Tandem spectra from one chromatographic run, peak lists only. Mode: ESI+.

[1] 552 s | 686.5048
151.0745 ... 7
177.0916 ... 7
213.0157 ... 7
218.0839 ... 7
226.9539 ... 11
233.1142 ... 7
265.9618 ... 14
275.9001 ... 8
294.9358 ... 9
310.9523 ... 7
345.1605 ... 8
361.2405 ... 7
398.1409 ... 10
401.2318 ... 100
402.2339 ... 40
403.2519 ... 19
417.1421 ... 7
419.3585 ... 9
498.9012 ... 8
578.4819 ... 7
583.3994 ... 7
589.9064 ... 7
607.6177 ... 8
629.7672 ... 7
633.4191 ... 9
645.1439 ... 7
661.4436 ... 7
663.4346 ... 9
667.4614 ... 7
681.5032 ... 9
682.8068 ... 7
683.4865 ... 22
684.4989 ... 9
684.7568 ... 7
684.9634 ... 7
686.4962 ... 71

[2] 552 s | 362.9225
90.9808 ... 17
104.0538 ... 21
116.0614 ... 20
117.0726 ... 19
120.0912 ... 16
122.8725 ... 14
129.9842 ... 15
158.9613 ... 100
160.1928 ... 21
226.9539 ... 62
227.9514 ... 26
228.9703 ... 17
243.0953 ... 13
253.1116 ... 12
287.7808 ... 14
288.1688 ... 19
307.0827 ... 14
311.0996 ... 10
317.1581 ... 12
317.9554 ... 18
338.1110 ... 11
345.1346 ... 12
346.2660 ... 18
355.7023 ... 18
360.2333 ... 25
360.4058 ... 19
361.1891 ... 20
361.2363 ... 13
361.2784 ... 25

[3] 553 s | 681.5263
160.0871 ... 21
226.9548 ... 20
238.9677 ... 20
267.1353 ... 19
276.9316 ... 19
318.2781 ... 19
337.1083 ... 26
338.0978 ... 21
365.1323 ... 57
370.2726 ... 21
379.0637 ... 21
393.7528 ... 19
399.2068 ... 23
400.4854 ... 20
401.2290 ... 100
401.2910 ... 21
402.2284 ... 31
415.3367 ... 19
438.2164 ... 20
504.3365 ... 20
506.8896 ... 27
642.9839 ... 20
644.5733 ... 19
650.4937 ... 20
657.4146 ... 19
660.5285 ... 22
660.6971 ... 27
661.1419 ... 25
677.9105 ... 28
678.4500 ... 19
678.5151 ... 38
678.7805 ... 20
679.4398 ... 29
679.5401 ... 55
679.9986 ... 19
681.5237 ... 86

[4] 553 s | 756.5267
129.9817 ... 6
226.9511 ... 14
241.9955 ... 6
323.1813 ... 6
332.0352 ... 6
335.2024 ... 6
362.9406 ... 7
375.9451 ... 6
411.3416 ... 6
420.8780 ... 7
566.9171 ... 6
709.8228 ... 7
710.7820 ... 7
711.1478 ... 7
711.3680 ... 16
711.4801 ... 8
712.3846 ... 23
712.5273 ... 6
713.3864 ... 10
719.4925 ... 6
720.0580 ... 6
726.9794 ... 6
727.5083 ... 16
728.0007 ... 21
749.1990 ... 6
752.4932 ... 7
752.5413 ... 6
753.4532 ... 11
753.5368 ... 15
754.5076 ... 9
755.0238 ... 7
756.5259 ... 100

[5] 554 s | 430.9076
46.0294 ... 9
51.9749 ... 9
65.9624 ... 11
90.9731 ... 10
101.0571 ... 8
154.0486 ... 9
158.9642 ... 89
159.9711 ... 27
160.8677 ... 7
160.9661 ... 7
177.8702 ... 7
180.1022 ... 8
186.1459 ... 8
201.2258 ... 13
217.0539 ... 11
226.9494 ... 100
227.9660 ... 7
228.0260 ... 9
229.1505 ... 7
254.1055 ... 10
283.2576 ... 8
311.2744 ... 10
311.3341 ... 13
312.2929 ... 11
326.3205 ... 10
360.2239 ... 8
363.2382 ... 8
365.1209 ... 9
371.1870 ... 9
425.2954 ... 8
428.2985 ... 7
428.4313 ... 9
429.1796 ... 8
429.2497 ... 7
429.3174 ... 10
429.3609 ... 10

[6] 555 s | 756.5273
67.9215 ... 3
158.9321 ... 3
158.9619 ... 6
181.9516 ... 3
215.0729 ... 3
223.1377 ... 3
226.9486 ... 13
243.9375 ... 4
365.1426 ... 5
430.9047 ... 4
473.1416 ... 3
619.3704 ... 3
707.8159 ... 3
711.3710 ... 9
711.4896 ... 3
711.7919 ... 3
712.3828 ... 13
713.3886 ... 5
714.3727 ... 3
720.0025 ... 3
726.5178 ... 3
727.5063 ... 17
728.0064 ... 5
736.1548 ... 3
737.0966 ... 3
744.5060 ... 3
752.5590 ... 4
752.8417 ... 3
753.5405 ... 7
753.5836 ... 4
753.7640 ... 3
754.0286 ... 3
754.3920 ... 3
754.4952 ... 4
754.5602 ... 3
756.5276 ... 100

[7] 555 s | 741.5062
123.1130 ... 9
129.9883 ... 8
158.9631 ... 14
198.9929 ... 10
204.9814 ... 10
214.1549 ... 9
217.0866 ... 8
221.9748 ... 9
226.9538 ... 56
233.1753 ... 9
238.8789 ... 9
261.9576 ... 9
265.9622 ... 25
267.9684 ... 10
294.9396 ... 15
362.9273 ... 10
365.9694 ... 8
367.1078 ... 10
407.0710 ... 8
430.9114 ... 20
469.9373 ... 19
484.3539 ... 9
498.9081 ... 16
503.2244 ... 8
575.3589 ... 8
602.3884 ... 9
604.3926 ... 10
633.5148 ... 12
643.4489 ... 9
644.7307 ... 12
711.4789 ... 9
722.1215 ... 9
737.5599 ... 11
739.5176 ... 18
739.8309 ... 10
741.5065 ... 100

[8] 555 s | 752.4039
147.1212 ... 6
158.9623 ... 7
185.2225 ... 7
195.0268 ... 7
251.0912 ... 7
261.1472 ... 6
299.9432 ... 6
331.1419 ... 10
333.0657 ... 10
335.1016 ... 6
338.2797 ... 7
350.0920 ... 6
387.2128 ... 7
409.2183 ... 7
436.3043 ... 6
469.2912 ... 10
487.1709 ... 10
488.1876 ... 6
632.9446 ... 7
655.3138 ... 8
693.3491 ... 14
694.3475 ... 21
695.3536 ... 14
696.3397 ... 8
709.3791 ... 100
710.3842 ... 62
710.4509 ... 7
711.3758 ... 72
712.3787 ... 24
713.3831 ... 12
719.4828 ... 14
721.9131 ... 6
725.8508 ... 7
726.1509 ... 6
749.0023 ... 9
749.4987 ... 7

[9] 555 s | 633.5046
90.9782 ... 11
97.1009 ... 10
123.1152 ... 10
158.9678 ... 33
159.9666 ... 10
199.1107 ... 9
226.9527 ... 100
226.9910 ... 12
243.7224 ... 12
317.1699 ... 11
318.1779 ... 11
335.1752 ... 12
340.1659 ... 10
348.2119 ... 11
350.2111 ... 13
361.2434 ... 15
362.9236 ... 15
362.9514 ... 10
427.7362 ... 10
434.3584 ... 10
475.0164 ... 13
495.3877 ... 11
498.7305 ... 10
589.3905 ... 13
598.3944 ... 10
609.3992 ... 13
610.0986 ... 10
629.4325 ... 12
629.9964 ... 13
630.4704 ... 13
630.4838 ... 10
631.2798 ... 10
631.3660 ... 10
631.4467 ... 23
631.4908 ... 14
633.5060 ... 27

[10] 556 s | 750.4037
147.1120 ... 6
148.1195 ... 7
158.9624 ... 9
213.1049 ... 5
226.9454 ... 15
243.1047 ... 6
268.7858 ... 5
321.1619 ... 6
331.1472 ... 9
332.1471 ... 6
333.0698 ... 6
387.2114 ... 6
401.2420 ... 8
469.2598 ... 6
469.2849 ... 8
488.1812 ... 7
502.6679 ... 6
521.2350 ... 6
522.2235 ... 6
595.3284 ... 6
632.4341 ... 6
671.0267 ... 6
693.3470 ... 23
694.3542 ... 11
695.3566 ... 19
709.3788 ... 100
710.3815 ... 49
711.3816 ... 51
712.3871 ... 9
715.4779 ... 6
719.0302 ... 6
719.4877 ... 6
746.4952 ... 7
746.5491 ... 6
747.1284 ... 6
747.5031 ... 7

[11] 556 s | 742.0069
68.8984 ... 15
90.9922 ... 15
129.9900 ... 23
174.1534 ... 15
197.9801 ... 19
226.9503 ... 66
265.9625 ... 47
272.1926 ... 15
304.9852 ... 17
311.3524 ... 13
362.9212 ... 17
389.2361 ... 15
392.8893 ... 13
401.9303 ... 25
430.9094 ... 20
457.2894 ... 14
469.9194 ... 33
485.2814 ... 39
500.5346 ... 13
605.4876 ... 13
607.5004 ... 13
633.4990 ... 15
652.3871 ... 15
654.0490 ... 16
680.4501 ... 13
698.2587 ... 15
704.4835 ... 14
716.1589 ... 14
735.9895 ... 14
738.4731 ... 16
739.2623 ... 14
739.4030 ... 15
739.5204 ... 26
739.7004 ... 16
740.0173 ... 42
742.0084 ... 100

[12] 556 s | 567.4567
62.8918 ... 13
90.9790 ... 12
150.1520 ... 6
158.9632 ... 62
178.1226 ... 10
189.1290 ... 14
191.0591 ... 9
226.8719 ... 12
226.9517 ... 100
237.2158 ... 9
238.7988 ... 10
271.1513 ... 16
281.3004 ... 12
290.1776 ... 8
296.9439 ... 10
307.2292 ... 9
310.2936 ... 14
360.2021 ... 8
362.9397 ... 10
365.2961 ... 7
381.2351 ... 7
406.2045 ... 10
407.1187 ... 14
437.2431 ... 8
454.4829 ... 6
495.2367 ... 9
520.5914 ... 8
551.3641 ... 11
564.4737 ... 7
565.4090 ... 8
565.4421 ... 10
565.6123 ... 6
567.4591 ... 64

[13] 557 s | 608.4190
129.9873 ... 26
153.0928 ... 10
158.9624 ... 11
191.0372 ... 10
198.9815 ... 8
216.2700 ... 10
226.9406 ... 10
228.9704 ... 12
229.0998 ... 10
232.9990 ... 9
243.9643 ... 10
252.9377 ... 9
260.9927 ... 10
265.9535 ... 27
280.1177 ... 10
285.1389 ... 9
329.2157 ... 13
333.9374 ... 11
335.1777 ... 9
347.2252 ... 9
434.3373 ... 9
446.3127 ... 11
526.3787 ... 9
541.8289 ... 8
549.4420 ... 10
579.5779 ... 10
590.4236 ... 8
604.5045 ... 9
605.4863 ... 10
608.4196 ... 100

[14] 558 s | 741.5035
158.9585 ... 11
219.1101 ... 7
226.9504 ... 25
233.1781 ... 7
243.9499 ... 9
251.2265 ... 7
265.9642 ... 32
266.9654 ... 9
272.1969 ... 8
298.9175 ... 7
362.9195 ... 8
368.0224 ... 8
387.3200 ... 8
388.2701 ... 10
401.9321 ... 14
430.9102 ... 14
467.2941 ... 9
469.9151 ... 8
485.3212 ... 7
605.4547 ... 7
621.4154 ... 7
633.5256 ... 7
704.9744 ... 11
715.3397 ... 7
717.4633 ... 7
717.7031 ... 9
718.5184 ... 8
720.4546 ... 8
723.7249 ... 8
726.5040 ... 7
737.4835 ... 12
737.5710 ... 10
738.6299 ... 7
739.0515 ... 7
739.5222 ... 20
741.5060 ... 100

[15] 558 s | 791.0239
115.1165 ... 8
158.9658 ... 11
190.9904 ... 6
226.9509 ... 11
262.0571 ... 6
265.9594 ... 8
362.9287 ... 7
400.0837 ... 6
409.7632 ... 6
430.9099 ... 7
431.2718 ... 7
463.3905 ... 6
485.2467 ... 9
497.8511 ... 6
519.3461 ... 6
634.8666 ... 7
668.9421 ... 6
689.6154 ... 6
696.3998 ... 6
721.5743 ... 7
727.5327 ... 7
728.0109 ... 6
754.0490 ... 6
756.0311 ... 7
756.5268 ... 100
756.7593 ... 6
757.0342 ... 72
757.5320 ... 39
758.0297 ... 8
758.5339 ... 8
761.5303 ... 6
787.5779 ... 11
788.5764 ... 22
788.7461 ... 6
789.0719 ... 14
789.2264 ... 7

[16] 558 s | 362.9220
90.9752 ... 11
144.1149 ... 20
145.1576 ... 10
158.9655 ... 100
159.9639 ... 13
182.9668 ... 12
196.9726 ... 14
223.1315 ... 13
226.9492 ... 58
227.9485 ... 8
228.9554 ... 15
243.0942 ... 15
249.1475 ... 12
263.1205 ... 18
268.3003 ... 9
271.8263 ... 8
272.0099 ... 11
272.1575 ... 11
293.1423 ... 8
299.1926 ... 10
315.1605 ... 12
317.2007 ... 15
345.2050 ... 12
346.2477 ... 11
347.2178 ... 15
356.6820 ... 13
358.9766 ... 12
361.1894 ... 11
361.2351 ... 38
361.3314 ... 13

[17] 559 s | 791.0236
158.9582 ... 6
197.9675 ... 5
216.9199 ... 4
225.9565 ... 4
226.9528 ... 13
265.9676 ... 4
289.1388 ... 5
301.1632 ... 5
362.9214 ... 8
376.0388 ... 4
582.9192 ... 5
586.9935 ... 5
642.9141 ... 4
673.8943 ... 7
692.9778 ... 4
726.5045 ... 5
739.4792 ... 5
744.5385 ... 5
755.5047 ... 6
755.5448 ... 4
756.0253 ... 8
756.2191 ... 5
756.5285 ... 100
756.8484 ... 5
757.0308 ... 97
757.5304 ... 60
758.0367 ... 24
758.5280 ... 6
759.2827 ... 5
765.1955 ... 5
771.7853 ... 5
787.5679 ... 4
788.0631 ... 6
788.4898 ... 5
788.5735 ... 12
789.0750 ... 6

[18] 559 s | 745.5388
115.1122 ... 16
173.1529 ... 16
185.1278 ... 27
226.9525 ... 62
233.1783 ... 16
249.1100 ... 14
265.9623 ... 61
265.9993 ... 14
293.7046 ... 15
336.9131 ... 15
362.9296 ... 25
409.2484 ... 17
429.3045 ... 18
446.3257 ... 16
448.9088 ... 15
469.9257 ... 22
487.3143 ... 18
515.8884 ... 17
640.2245 ... 18
647.8902 ... 16
654.7668 ... 17
659.4973 ... 18
700.5626 ... 19
709.3813 ... 100
709.4751 ... 25
710.3898 ... 18
711.0068 ... 15
722.5168 ... 20
725.1712 ... 18
730.4708 ... 16
741.5179 ... 54
742.0108 ... 55
742.5085 ... 39
743.0179 ... 15
743.5405 ... 62
745.5363 ... 29

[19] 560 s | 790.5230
129.9875 ... 3
158.9628 ... 4
226.9520 ... 8
227.9576 ... 3
362.9292 ... 4
430.9112 ... 4
749.5222 ... 3
755.5391 ... 4
756.3632 ... 3
756.5291 ... 100
756.7078 ... 4
756.8782 ... 3
757.0300 ... 65
757.5331 ... 41
758.0292 ... 19
758.5416 ... 4
788.5802 ... 6

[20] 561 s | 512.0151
107.9643 ... 14
108.0284 ... 8
129.9862 ... 15
132.9874 ... 14
158.9595 ... 9
177.1474 ... 13
200.9528 ... 9
226.9513 ... 22
244.2254 ... 8
252.1194 ... 9
276.2837 ... 9
284.2935 ... 10
304.9714 ... 13
309.9786 ... 9
313.1657 ... 10
318.8001 ... 11
320.8093 ... 11
427.3948 ... 10
446.1407 ... 9
451.2881 ... 8
486.3689 ... 10
509.3350 ... 11
509.4138 ... 9
510.3882 ... 8
512.0181 ... 100

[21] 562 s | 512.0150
129.9912 ... 10
140.0784 ... 10
158.9688 ... 18
226.9556 ... 9
227.1450 ... 8
227.2169 ... 8
228.1290 ... 8
230.9157 ... 8
233.1086 ... 10
244.2319 ... 13
254.2682 ... 8
265.7888 ... 9
269.1613 ... 13
303.3210 ... 8
315.9558 ... 8
349.2264 ... 8
389.9786 ... 9
398.8841 ... 8
437.2230 ... 8
441.8339 ... 9
443.2436 ... 8
509.4548 ... 7
510.0654 ... 8
512.0123 ... 100

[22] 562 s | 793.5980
129.9847 ... 6
158.9622 ... 7
184.0688 ... 3
184.9223 ... 4
189.1320 ... 4
198.9717 ... 6
237.9886 ... 3
482.2979 ... 3
750.6177 ... 3
756.3001 ... 3
756.5314 ... 78
756.8196 ... 5
757.0310 ... 100
757.2018 ... 6
757.5337 ... 54
758.0308 ... 17
758.5443 ... 13
759.0497 ... 4
761.5041 ... 3
789.5925 ... 4
790.5819 ... 3
793.5978 ... 45

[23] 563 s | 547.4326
132.0900 ... 8
135.1217 ... 7
158.9647 ... 7
181.0836 ... 9
197.9751 ... 8
204.9188 ... 5
210.9604 ... 9
215.0321 ... 7
232.9719 ... 7
249.1415 ... 5
249.2262 ... 7
259.8570 ... 6
263.1620 ... 100
263.2054 ... 8
264.1641 ... 6
277.8760 ... 5
281.1974 ... 6
303.1062 ... 5
326.2928 ... 5
343.1211 ... 7
365.1331 ... 7
411.7061 ... 7
413.1195 ... 5
418.0124 ... 6
463.3311 ... 6
472.3548 ... 7
485.3348 ... 6
518.2581 ... 6
544.8702 ... 7
545.3339 ... 7
545.4135 ... 6
547.4373 ... 27

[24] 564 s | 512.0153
60.0883 ... 4
115.8903 ... 5
158.9622 ... 8
184.9790 ... 3
191.1556 ... 4
197.0761 ... 5
226.9612 ... 4
228.1409 ... 4
234.1541 ... 3
236.1239 ... 4
236.9466 ... 4
261.1183 ... 3
266.9765 ... 4
269.0829 ... 4
277.1340 ... 4
296.9820 ... 4
304.2047 ... 4
304.9716 ... 3
309.9823 ... 3
333.0300 ... 4
391.2360 ... 4
407.7253 ... 3
445.2762 ... 4
465.4438 ... 3
471.3700 ... 3
492.6696 ... 5
507.0957 ... 6
512.0164 ... 100

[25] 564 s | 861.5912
147.9914 ... 10
204.1310 ... 9
226.9502 ... 36
263.1498 ... 9
330.2163 ... 10
333.9596 ... 9
336.3587 ... 9
353.9124 ... 10
401.9350 ... 15
459.9814 ... 9
464.2776 ... 11
467.3118 ... 9
498.8949 ... 14
544.7635 ... 9
556.8508 ... 11
616.4541 ... 9
705.5878 ... 9
705.9630 ... 9
757.0282 ... 18
757.5778 ... 10
792.5934 ... 100
793.5997 ... 42
794.6062 ... 12
798.0493 ... 10
814.1808 ... 10
814.5845 ... 12
815.5442 ... 17
830.6443 ... 9
835.4252 ... 9
842.3943 ... 10
843.0409 ... 10
844.2885 ... 9
857.6561 ... 10
858.6306 ... 16
859.6469 ... 36
859.9438 ... 10

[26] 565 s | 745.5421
115.0763 ... 23
115.1096 ... 29
117.0906 ... 22
173.1532 ... 100
185.1362 ... 24
214.1548 ... 44
226.9496 ... 38
231.1984 ... 38
232.2060 ... 28
265.9628 ... 50
267.1435 ... 24
289.2439 ... 24
301.2269 ... 23
301.7131 ... 22
311.2162 ... 23
333.1999 ... 26
337.1042 ... 31
338.1096 ... 29
371.2310 ... 29
429.2861 ... 23
474.9205 ... 22
487.3088 ... 29
505.3300 ... 23
562.3979 ... 32
671.3428 ... 22
690.8608 ... 23
709.3828 ... 48
717.5172 ... 33
721.1303 ... 24
721.5138 ... 31
721.8278 ... 23
725.4896 ... 24
742.5356 ... 40
743.5475 ... 37
744.0345 ... 33
745.5486 ... 44

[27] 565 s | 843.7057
139.0801 ... 12
158.9622 ... 11
226.9537 ... 12
228.9560 ... 11
229.0072 ... 11
249.1513 ... 11
264.9274 ... 11
293.9710 ... 12
318.2720 ... 11
336.9175 ... 11
362.9255 ... 15
417.2612 ... 12
433.3408 ... 100
434.3499 ... 46
451.3551 ... 11
545.4004 ... 13
561.3420 ... 12
649.0917 ... 12
660.4182 ... 11
704.3007 ... 13
706.6247 ... 13
716.4643 ... 11
731.8165 ... 11
756.5368 ... 23
757.0265 ... 40
757.5342 ... 31
781.6605 ... 12
782.8506 ... 13
785.5403 ... 11
818.8187 ... 12
829.5284 ... 11
840.6190 ... 16
840.9708 ... 12
841.0484 ... 15
841.5290 ... 12
841.6227 ... 20

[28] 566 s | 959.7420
107.8657 ... 4
107.9711 ... 3
158.9639 ... 13
162.8576 ... 3
162.9083 ... 3
173.1220 ... 3
182.1000 ... 4
226.9509 ... 13
243.0535 ... 3
245.0416 ... 3
266.9778 ... 3
301.0961 ... 3
310.1378 ... 3
348.9561 ... 5
361.2353 ... 3
376.0330 ... 3
413.0851 ... 3
420.8868 ... 3
447.9005 ... 3
479.9942 ... 4
543.8660 ... 3
547.3264 ... 3
577.8305 ... 3
616.5262 ... 3
646.3962 ... 3
666.4436 ... 3
674.4141 ... 3
699.4790 ... 3
787.5392 ... 3
836.5676 ... 3
875.5176 ... 3
926.1790 ... 3
927.6805 ... 3
955.7105 ... 4
957.8235 ... 3
959.7407 ... 100

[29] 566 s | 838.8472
129.9862 ... 24
157.0183 ... 11
158.9655 ... 32
173.0750 ... 11
175.0339 ... 11
192.9367 ... 10
197.9740 ... 15
226.9521 ... 100
226.9931 ... 11
245.9358 ... 12
255.9272 ... 10
265.9597 ... 15
266.0007 ... 10
294.9403 ... 18
305.9879 ... 10
317.1671 ... 11
362.9240 ... 17
366.1386 ... 11
404.9174 ... 11
430.9131 ... 11
431.9767 ... 10
585.4318 ... 11
756.5280 ... 64
757.0170 ... 28
757.5223 ... 26
758.0300 ... 13
758.5327 ... 13
776.0466 ... 10
781.1736 ... 11
802.1044 ... 16
803.0449 ... 12
806.5143 ... 10
817.5244 ... 11
836.0881 ... 23
836.5845 ... 22
837.0664 ... 21

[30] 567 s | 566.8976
58.9105 ... 6
97.0700 ... 10
129.9851 ... 7
152.9731 ... 6
158.9651 ... 41
158.9980 ... 7
160.9699 ... 6
192.0731 ... 7
225.9487 ... 7
226.9529 ... 100
228.9578 ... 7
248.2207 ... 6
253.1480 ... 9
265.9608 ... 6
283.2632 ... 6
294.9439 ... 9
295.9425 ... 7
299.2081 ... 6
300.8994 ... 6
311.2360 ... 7
334.0666 ... 6
362.9305 ... 27
364.9448 ... 6
376.0253 ... 6
392.2612 ... 9
452.2119 ... 7
505.3584 ... 6
527.4362 ... 6
528.4231 ... 7
533.8538 ... 9
564.7001 ... 7
565.0441 ... 11
565.3829 ... 8

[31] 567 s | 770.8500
113.0548 ... 7
154.0103 ... 9
158.9642 ... 11
226.9530 ... 100
227.9554 ... 8
255.7840 ... 8
262.2505 ... 7
265.9669 ... 18
294.9420 ... 26
296.9961 ... 7
339.1377 ... 7
362.9310 ... 37
365.1339 ... 11
367.0829 ... 7
377.1907 ... 8
430.9114 ... 55
435.2520 ... 7
469.9377 ... 7
485.2779 ... 9
498.9065 ... 13
566.8886 ... 12
572.5432 ... 7
590.5432 ... 10
638.9202 ... 8
705.6440 ... 7
710.0140 ... 7
724.8199 ... 9
725.1260 ... 7
734.5056 ... 11
747.8340 ... 9
756.7681 ... 7
767.4068 ... 7
767.5620 ... 11
768.4561 ... 8
768.5643 ... 14
769.0052 ... 7

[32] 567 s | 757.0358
226.9528 ... 1
757.0353 ... 100

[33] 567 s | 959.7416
129.9887 ... 4
158.9683 ... 4
159.9670 ... 3
175.0396 ... 2
189.0204 ... 3
216.9193 ... 2
219.9241 ... 2
226.9514 ... 11
228.9562 ... 3
257.9251 ... 2
261.1543 ... 2
282.9515 ... 2
301.2093 ... 2
337.1113 ... 2
350.2084 ... 3
352.8974 ... 3
357.3033 ... 2
403.2656 ... 2
420.8847 ... 4
430.9122 ... 3
454.0609 ... 3
488.3988 ... 2
498.5809 ... 3
521.7783 ... 2
546.1536 ... 3
548.4284 ... 2
608.6844 ... 2
712.4892 ... 3
777.0480 ... 3
825.6164 ... 3
828.8021 ... 2
836.0886 ... 2
924.6890 ... 3
955.7281 ... 2
957.7190 ... 4
959.7414 ... 100

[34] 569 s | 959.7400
158.9638 ... 6
176.0512 ... 4
211.1428 ... 3
216.9272 ... 3
216.9584 ... 4
226.9493 ... 12
244.9506 ... 4
265.9590 ... 13
279.1342 ... 4
282.9546 ... 3
293.1670 ... 3
323.0865 ... 4
329.2432 ... 5
343.0075 ... 4
353.2139 ... 3
367.2140 ... 4
395.1641 ... 4
404.8962 ... 3
430.9268 ... 5
537.9262 ... 4
610.4268 ... 4
661.4561 ... 4
697.4885 ... 4
756.5526 ... 5
789.5702 ... 3
854.6063 ... 3
895.6110 ... 4
915.6220 ... 4
923.7753 ... 4
928.2048 ... 3
931.6599 ... 4
931.7038 ... 4
955.7029 ... 4
956.3258 ... 3
956.6681 ... 4
959.7385 ... 100

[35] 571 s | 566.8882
51.0529 ... 9
84.8968 ... 10
144.9299 ... 5
147.9160 ... 13
158.9646 ... 40
159.9739 ... 10
168.1053 ... 9
173.1155 ... 13
184.8839 ... 7
226.9512 ... 100
227.9521 ... 9
228.9459 ... 5
228.9760 ... 13
230.9240 ... 9
230.9470 ... 10
250.2122 ... 8
282.2813 ... 6
283.2644 ... 12
294.9729 ... 11
333.1415 ... 13
353.9750 ... 8
379.4466 ... 13
388.2082 ... 9
395.2729 ... 11
397.2283 ... 10
430.9160 ... 9
431.9816 ... 5
517.9307 ... 9
531.3441 ... 5
564.7084 ... 15
564.9305 ... 11

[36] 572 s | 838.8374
78.0050 ... 4
124.8708 ... 5
158.9633 ... 28
159.9676 ... 7
173.0553 ... 5
178.8635 ... 4
216.9720 ... 4
226.9524 ... 100
227.9525 ... 4
228.9572 ... 6
282.8797 ... 4
294.9364 ... 9
302.9946 ... 4
304.8944 ... 5
317.1718 ... 4
317.2001 ... 4
362.9254 ... 28
363.9282 ... 5
364.9572 ... 4
369.2435 ... 4
399.7888 ... 4
430.9155 ... 15
431.9143 ... 5
498.9049 ... 14
515.7200 ... 4
666.4590 ... 5
669.4450 ... 4
688.7737 ... 4
689.4865 ... 4
756.5160 ... 7
757.0326 ... 6
759.0232 ... 5
803.5686 ... 5
807.5515 ... 5
808.5344 ... 7
835.5320 ... 5

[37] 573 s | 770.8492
90.9779 ... 8
129.9848 ... 7
139.0724 ... 5
141.0516 ... 5
158.9641 ... 42
172.9847 ... 5
179.1562 ... 4
212.9806 ... 5
216.9323 ... 8
217.1156 ... 5
218.1482 ... 5
226.9514 ... 100
227.9721 ... 5
252.9088 ... 5
260.9665 ... 5
262.2515 ... 14
264.2275 ... 5
265.9662 ... 6
294.1026 ... 5
294.9441 ... 5
328.3461 ... 6
362.9263 ... 18
380.8733 ... 4
386.2203 ... 4
430.9117 ... 10
437.2755 ... 5
458.2841 ... 5
468.2609 ... 6
485.2835 ... 5
533.3673 ... 5
632.4395 ... 5
728.5085 ... 5
746.2683 ... 5
748.5379 ... 6
751.5415 ... 5
767.5302 ... 5

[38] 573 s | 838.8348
115.8663 ... 8
158.9632 ... 16
176.1902 ... 8
226.7367 ... 8
226.9521 ... 100
228.9684 ... 7
265.9622 ... 10
294.9417 ... 10
362.9273 ... 45
362.9596 ... 14
364.9306 ... 9
401.9305 ... 8
430.9144 ... 61
431.9167 ... 14
433.9179 ... 9
496.7769 ... 8
498.9003 ... 19
537.9075 ... 7
566.8885 ... 31
568.8929 ... 8
634.8619 ... 31
662.6143 ... 7
692.8422 ... 7
702.8663 ... 20
704.8646 ... 9
757.0225 ... 8
757.5391 ... 10
768.1116 ... 7
772.8542 ... 9
777.0158 ... 8
802.0782 ... 12
818.8889 ... 7
835.0612 ... 10
836.0582 ... 11
837.0819 ... 9
838.8376 ... 10

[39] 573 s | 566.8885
86.9539 ... 11
113.8376 ... 9
137.9000 ... 11
158.9635 ... 100
159.9689 ... 13
160.1020 ... 8
161.0570 ... 9
164.9387 ... 10
173.8514 ... 15
184.8865 ... 14
205.9242 ... 9
207.9524 ... 8
216.9398 ... 10
219.8933 ... 14
226.9050 ... 11
226.9524 ... 93
227.9496 ... 22
227.9781 ... 9
230.9995 ... 8
231.0962 ... 12
231.9222 ... 9
250.0329 ... 9
283.1539 ... 12
301.2180 ... 8
326.1554 ... 15
332.1912 ... 9
362.9352 ... 15
362.9882 ... 10
367.0381 ... 10
422.9572 ... 9
436.9720 ... 9
465.2364 ... 13
536.4579 ... 11
546.0203 ... 10
564.3681 ... 9
564.5807 ... 11

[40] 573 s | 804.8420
54.9230 ... 12
93.8596 ... 14
158.9649 ... 31
226.9490 ... 100
227.1921 ... 12
227.9559 ... 12
265.9623 ... 31
294.9313 ... 18
297.0187 ... 13
353.0589 ... 13
362.9209 ... 32
378.9160 ... 13
401.9330 ... 15
402.0144 ... 13
430.9122 ... 81
450.9323 ... 15
469.9240 ... 20
490.9570 ... 12
498.9000 ... 27
508.9190 ... 13
533.1791 ... 13
566.8856 ... 12
634.8762 ... 19
635.7926 ... 12
648.4200 ... 15
702.8749 ... 16
763.5166 ... 13
770.5172 ... 15
770.8441 ... 18
783.5259 ... 13
789.1467 ... 15
801.4503 ... 13
801.5812 ... 18
802.0850 ... 41
802.5788 ... 50
803.0951 ... 13

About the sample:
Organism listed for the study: Homo sapiens
MS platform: maXis
Study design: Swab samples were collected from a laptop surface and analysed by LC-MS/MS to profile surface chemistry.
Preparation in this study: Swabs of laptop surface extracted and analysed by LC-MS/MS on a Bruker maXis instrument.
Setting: laptop surface
Material: laptop surface swab
Title: laptop v3
Keywords: Laptop
